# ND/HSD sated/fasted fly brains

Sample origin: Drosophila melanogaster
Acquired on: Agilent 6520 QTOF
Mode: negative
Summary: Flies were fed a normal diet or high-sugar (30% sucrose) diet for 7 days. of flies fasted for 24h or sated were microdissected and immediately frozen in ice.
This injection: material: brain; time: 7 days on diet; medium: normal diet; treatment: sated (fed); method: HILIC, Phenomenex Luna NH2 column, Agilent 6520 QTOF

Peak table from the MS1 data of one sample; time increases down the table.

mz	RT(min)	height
255.976	12.92	1.2e3
173.957	12.92	1.2e3
220.943	12.92	9.4e2
262.947	12.94	1.7e3
304.866	12.94	8.1e2
94.981	12.99	1.8e3
350.871	12.99	1.6e3
336.953	12.99	6.7e2
310.879	13.01	2.0e3
328.892	13.01	1.1e3
145.061	13.01	1.1e3
456.837	13.01	1.0e3
248.897	13.02	8.5e2
258.921	13.02	7.1e2
336.902	13.06	8.7e2
164.971	13.07	1.5e3
227.202	13.07	7.8e2
304.932	13.07	7.7e2
362.971	13.07	6.9e2
222.928	13.09	1.6e3
217.004	13.09	1.1e3
292.900	13.09	8.3e2
336.909	13.11	1.0e3
416.838	13.12	9.5e2
392.865	13.12	7.8e2
434.854	13.12	7.2e2
354.856	13.14	8.4e2
174.952	13.16	1.4e3
216.922	13.16	8.9e2
98.952	13.17	2.1e3
257.045	13.17	8.3e2
244.905	13.19	1.3e3
176.927	13.21	1.6e3
283.263	13.22	1.2e3
416.842	13.22	1.1e3
302.944	13.22	9.3e2
233.048	13.22	7.8e2
350.866	13.27	1.2e3
328.044	13.27	1.1e3
345.009	13.31	9.3e2
